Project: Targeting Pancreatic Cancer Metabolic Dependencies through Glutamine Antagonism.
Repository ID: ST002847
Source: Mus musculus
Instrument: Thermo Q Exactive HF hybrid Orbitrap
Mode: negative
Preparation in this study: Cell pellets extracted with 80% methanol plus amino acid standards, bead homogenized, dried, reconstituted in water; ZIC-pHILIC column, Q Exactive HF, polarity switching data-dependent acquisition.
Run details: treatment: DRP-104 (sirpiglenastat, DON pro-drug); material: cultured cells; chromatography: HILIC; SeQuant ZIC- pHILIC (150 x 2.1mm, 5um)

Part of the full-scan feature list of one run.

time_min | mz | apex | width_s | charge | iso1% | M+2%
10.61 | 314.905 | 5.0e5 | 12 | - | - | -
10.61 | 275.053 | 4.5e5 | 26 | - | - | -
10.61 | 336.898 | 4.2e5 | 11 | - | - | -
10.61 | 96.921 | 2.7e5 | 15 | - | - | -
10.61 | 257.924 | 2.7e5 | 12 | - | - | -
10.61 | 311.911 | 2.6e5 | 11 | - | - | -
10.61 | 80.916 | 2.6e5 | 32 | - | - | -
10.61 | 313.908 | 2.3e5 | 11 | - | - | -
10.61 | 78.918 | 2.2e5 | 21 | - | - | -
10.64 | 246.057 | 1.9e6 | 23 | 1 | 4 | 33
10.64 | 276.931 | 4.0e5 | 12 | - | - | -
10.68 | 198.954 | 9.0e5 | 14 | - | - | -
10.68 | 196.064 | 6.4e5 | 18 | 1 | 4 | -
10.70 | 172.957 | 4.7e5 | 23 | - | - | -
10.72 | 232.924 | 2.0e6 | 21 | - | - | -
10.72 | 292.891 | 2.1e5 | 15 | - | - | -
10.74 | 283.029 | 3.5e5 | 19 | - | - | -
10.74 | 112.984 | 2.1e5 | 11 | - | - | -
10.79 | 319.006 | 5.4e5 | 14 | 1 | 10 | 34
10.82 | 211.001 | 1.8e6 | 10 | 1 | 3 | -
10.82 | 215.091 | 3.6e5 | 7 | - | - | -
10.82 | 78.958 | 2.9e5 | 5 | - | - | -
10.84 | 242.079 | 1.2e7 | 11 | 1 | 6 | 1
10.84 | 292.072 | 8.2e6 | 11 | 1 | 6 | 32
10.87 | 96.969 | 4.1e6 | 28 | - | - | -
10.87 | 98.966 | 1.5e6 | 26 | - | - | -
10.87 | 214.974 | 9.6e5 | 12 | 1 | 6 | 33
10.87 | 347.074 | 8.9e5 | 15 | 1 | 10 | 26
10.89 | 215.032 | 6.1e7 | 13 | 1 | 7 | 35
10.89 | 195.050 | 1.2e7 | 13 | 1 | 4 | 1
10.89 | 134.893 | 2.2e5 | 22 | - | - | -
10.92 | 80.964 | 4.3e5 | 55 | - | - | -
10.92 | 102.018 | 3.8e5 | 20 | - | - | -
10.92 | 195.099 | 2.4e5 | 11 | - | - | -
10.92 | 117.018 | 2.2e5 | 11 | - | - | -
10.95 | 171.005 | 4.2e6 | 15 | 1 | 1 | -
10.95 | 318.095 | 7.9e5 | 12 | 1 | 10 | -
10.95 | 256.095 | 6.5e5 | 13 | 1 | 6 | -
10.95 | 130.061 | 6.4e5 | 13 | - | - | -
10.95 | 214.977 | 5.3e5 | 9 | 1 | 7 | 33
10.97 | 134.864 | 2.7e6 | 24 | - | - | -
10.97 | 132.867 | 2.6e6 | 55 | - | - | -
10.97 | 367.104 | 8.9e5 | 10 | 1 | 11 | -
10.97 | 197.021 | 4.9e5 | 11 | 1 | 4 | -
11.00 | 118.050 | 6.2e6 | 17 | 1 | 2 | -
11.00 | 154.061 | 5.7e6 | 19 | 1 | 3 | -
11.00 | 74.024 | 5.5e5 | 16 | - | - | -
11.02 | 163.072 | 9.6e6 | 18 | - | - | -
11.02 | 123.060 | 6.6e5 | 14 | - | - | -
11.02 | 162.069 | 2.1e5 | 19 | - | - | -
11.04 | 231.098 | 3.3e5 | 15 | 1 | 9 | -
11.11 | 346.055 | 1.3e6 | 12 | - | - | -
11.15 | 88.039 | 2.2e6 | 29 | 1 | 1 | -
11.15 | 162.838 | 1.3e6 | 10 | - | - | -
11.15 | 208.934 | 9.1e5 | 20 | - | - | -
11.15 | 197.807 | 5.0e5 | 5 | - | - | -
11.15 | 195.810 | 2.3e5 | 6 | - | - | -
11.20 | 92.046 | 4.7e5 | 13 | - | - | -
11.26 | 125.899 | 8.8e5 | 25 | 1 | 18 | -
11.28 | 139.983 | 2.7e6 | 16 | 1 | 1 | 4
11.28 | 166.053 | 1.9e6 | 144 | - | - | -
11.30 | 128.009 | 2.1e6 | 24 | - | - | -
11.30 | 89.023 | 8.2e5 | 48 | - | - | -
11.30 | 113.023 | 6.0e5 | 13 | - | - | -
11.30 | 71.013 | 5.2e5 | 15 | - | - | -
11.30 | 179.055 | 3.9e5 | 12 | 1 | 4 | -
11.39 | 249.055 | 2.0e6 | 14 | 1 | 4 | 2
11.39 | 123.901 | 1.6e6 | 146 | - | - | -
11.39 | 108.011 | 6.7e5 | 7 | - | - | -
11.44 | 164.980 | 4.1e5 | 11 | 1 | 8 | -
11.44 | 257.077 | 3.3e5 | 11 | 1 | 8 | -
11.44 | 325.124 | 2.8e5 | 10 | 1 | 11 | -
11.44 | 121.004 | 2.1e5 | 8 | - | - | -
11.46 | 165.056 | 4.1e5 | 6 | 1 | 9 | 10
11.46 | 145.092 | 2.7e5 | 6 | - | - | -
11.46 | 145.029 | 2.3e5 | 8 | - | - | -
11.49 | 165.018 | 2.0e7 | 14 | 1 | 9 | -
11.49 | 145.061 | 1.2e7 | 15 | 1 | 3 | -
11.49 | 121.028 | 8.7e6 | 14 | 1 | 6 | -
11.49 | 328.058 | 7.5e5 | 11 | 1 | 9 | 3
11.51 | 127.050 | 9.2e5 | 14 | - | - | -
11.51 | 305.982 | 3.5e5 | 7 | 1 | 11 | -
11.51 | 167.043 | 2.4e5 | 12 | - | - | -
11.53 | 165.057 | 3.8e5 | 10 | 1 | 10 | 10
11.53 | 145.093 | 2.4e5 | 12 | - | - | -
11.53 | 124.032 | 2.0e5 | 6 | - | - | -
11.55 | 306.076 | 2.7e7 | 15 | 1 | 10 | 4
11.55 | 272.088 | 4.2e5 | 13 | 1 | 7 | -
11.60 | 306.174 | 4.1e5 | 12 | 1 | 11 | -
11.62 | 431.091 | 3.6e6 | 12 | 1 | 8 | 5
11.62 | 231.062 | 1.4e6 | 12 | 1 | 5 | 1
11.64 | 79.956 | 4.3e5 | 13 | - | - | -
11.64 | 188.055 | 3.8e5 | 9 | 1 | 6 | -
11.66 | 124.006 | 2.2e7 | 16 | 1 | 1 | 4
11.66 | 172.957 | 3.7e5 | 9 | - | - | -
11.66 | 161.045 | 3.4e5 | 10 | 1 | 4 | -
11.68 | 271.004 | 7.5e5 | 11 | 1 | 2 | 6
11.73 | 261.072 | 9.4e5 | 12 | 1 | 6 | -
11.73 | 243.062 | 7.7e5 | 12 | 1 | 7 | -
11.73 | 124.032 | 5.0e5 | 8 | - | - | -
11.75 | 123.981 | 3.7e5 | 7 | - | - | -
11.75 | 170.996 | 2.3e5 | 59 | - | - | -
11.77 | 168.027 | 4.6e5 | 16 | 1 | 3 | -
11.77 | 293.042 | 4.4e5 | 8 | 1 | 7 | -
11.87 | 146.045 | 8.7e7 | 15 | 1 | 6 | -
11.87 | 128.034 | 1.3e7 | 15 | 1 | 3 | -
11.87 | 102.055 | 8.0e6 | 15 | 1 | 2 | -
11.87 | 152.059 | 6.4e6 | 15 | - | - | -
11.87 | 315.080 | 1.2e6 | 11 | 1 | 7 | 1
11.87 | 134.048 | 4.9e5 | 13 | - | - | -
11.87 | 107.065 | 2.6e5 | 13 | - | - | -
11.89 | 110.984 | 2.4e5 | 8 | - | - | -
11.91 | 146.013 | 1.9e6 | 13 | 1 | 6 | -
11.91 | 102.036 | 2.1e5 | 8 | - | - | -
11.96 | 343.090 | 4.5e5 | 13 | 1 | 9 | -
12.01 | 78.958 | 2.8e6 | 28 | - | - | -
12.03 | 146.078 | 3.1e5 | 6 | - | - | -
12.03 | 95.960 | 2.7e5 | 21 | - | - | -
12.06 | 96.968 | 4.8e6 | 25 | - | - | -
12.06 | 182.058 | 3.4e6 | 23 | 1 | 2 | -
12.06 | 244.059 | 1.2e6 | 21 | - | - | -
12.08 | 74.024 | 1.7e6 | 15 | 1 | 1 | -
12.08 | 132.001 | 6.3e5 | 10 | 1 | 6 | -
12.08 | 137.068 | 2.7e5 | 7 | - | - | -
12.10 | 122.984 | 2.5e5 | 20 | - | - | -
12.12 | 132.029 | 3.4e7 | 16 | 1 | 4 | -
12.12 | 137.039 | 1.6e7 | 16 | - | - | -
12.12 | 88.039 | 3.6e6 | 16 | 1 | 1 | -
12.12 | 174.040 | 3.1e6 | 12 | 1 | 3 | -
12.12 | 92.046 | 1.5e6 | 16 | - | - | -
12.12 | 136.036 | 2.5e5 | 10 | - | - | -
12.12 | 114.018 | 2.2e5 | 13 | 1 | 6 | -
12.14 | 214.048 | 2.3e6 | 13 | 1 | 3 | -
12.14 | 115.002 | 5.9e5 | 14 | 1 | 2 | -
12.14 | 136.036 | 2.3e5 | 16 | - | - | -
12.17 | 136.042 | 2.2e5 | 12 | - | - | -
12.19 | 132.057 | 8.0e5 | 12 | 1 | 4 | -
12.19 | 137.069 | 3.5e5 | 10 | - | - | -
12.23 | 558.063 | 6.9e5 | 14 | 1 | 16 | 3
12.25 | 147.029 | 2.6e5 | 14 | - | - | -
12.27 | 104.034 | 1.9e6 | 14 | 1 | 1 | -
12.27 | 307.114 | 4.8e5 | 13 | 1 | 8 | -
12.29 | 108.041 | 8.3e5 | 11 | - | - | -
12.29 | 231.061 | 2.5e5 | 11 | - | - | -
12.32 | 171.005 | 1.2e6 | 11 | 1 | 1 | -
12.32 | 125.899 | 5.7e5 | 83 | - | - | -
12.32 | 132.057 | 2.4e5 | 6 | - | - | -
12.34 | 128.009 | 1.3e6 | 13 | 1 | 1 | -
12.36 | 229.011 | 2.1e6 | 14 | 1 | 3 | 1
12.40 | 273.038 | 3.8e5 | 9 | 1 | 7 | -
12.44 | 291.083 | 2.2e5 | 8 | 1 | 8 | -
12.44 | 139.006 | 2.1e5 | 40 | - | - | -
12.46 | 312.946 | 3.1e5 | 7 | 1 | 9 | -
12.49 | 313.044 | 2.7e7 | 16 | 1 | 9 | 1
12.49 | 323.028 | 4.5e6 | 14 | 1 | 6 | 1
12.49 | 391.021 | 2.9e6 | 14 | 1 | 5 | 2
12.49 | 78.958 | 1.4e6 | 27 | - | - | -
12.51 | 627.095 | 2.0e6 | 8 | 1 | 11 | 3
12.51 | 637.079 | 6.2e5 | 9 | 1 | 20 | 3
12.53 | 335.025 | 2.8e5 | 15 | 1 | 6 | -
12.53 | 606.072 | 2.1e5 | 12 | 1 | 20 | -
12.55 | 313.144 | 4.1e5 | 17 | 1 | 9 | -
12.55 | 210.028 | 2.9e5 | 13 | - | - | -
12.57 | 258.038 | 2.2e6 | 13 | 1 | 5 | 1
12.57 | 426.021 | 3.6e5 | 20 | 1 | 9 | -
12.59 | 483.041 | 4.6e5 | 9 | 1 | 11 | 4
12.64 | 115.043 | 9.7e5 | 13 | 1 | 1 | -
12.66 | 112.039 | 1.1e6 | 13 | 1 | 2 | -
12.68 | 96.968 | 2.7e6 | 18 | - | - | -
12.68 | 168.990 | 1.1e6 | 12 | 1 | 1 | -
12.70 | 133.013 | 8.4e5 | 10 | 1 | 2 | -
12.70 | 117.018 | 8.4e5 | 13 | 1 | 1 | -
12.70 | 246.968 | 5.1e5 | 10 | - | - | -
12.70 | 324.945 | 2.8e5 | 12 | - | - | -
12.70 | 228.957 | 2.6e5 | 12 | - | - | -
12.70 | 174.946 | 2.6e5 | 10 | - | - | -
12.72 | 147.029 | 1.6e6 | 13 | 1 | 2 | -
12.72 | 129.018 | 4.2e5 | 9 | - | - | -
12.75 | 233.077 | 4.2e5 | 20 | 1 | 5 | -
12.79 | 203.067 | 6.2e5 | 16 | 1 | 3 | -
12.81 | 229.082 | 4.4e5 | 13 | 1 | 6 | -
12.94 | 94.979 | 4.6e6 | 814 | - | - | -
12.94 | 154.946 | 1.1e6 | 24 | - | - | -
12.94 | 76.969 | 1.1e6 | 149 | - | - | -
12.97 | 128.009 | 2.5e6 | 29 | - | - | -
12.97 | 172.957 | 2.5e6 | 26 | - | - | -
12.99 | 95.979 | 2.2e5 | 42 | - | - | -
13.03 | 232.924 | 2.5e5 | 19 | - | - | -
13.05 | 165.018 | 2.1e5 | 41 | - | - | -
13.12 | 229.011 | 1.2e6 | 30 | - | - | -
13.14 | 145.013 | 1.7e6 | 12 | 1 | 2 | -
13.14 | 101.023 | 9.6e5 | 12 | 1 | 2 | -
13.19 | 333.167 | 5.6e5 | 17 | 1 | 10 | -
13.19 | 332.951 | 5.4e5 | 12 | - | - | -
13.21 | 333.171 | 5.3e5 | 10 | 1 | 10 | -
13.21 | 355.040 | 4.9e5 | 10 | 1 | 6 | -
13.21 | 219.062 | 3.8e5 | 9 | 1 | 4 | -
13.25 | 333.059 | 4.1e7 | 15 | 1 | 10 | 2
13.27 | 170.996 | 4.2e5 | 164 | - | - | -
13.29 | 234.913 | 5.3e5 | 7 | - | - | -
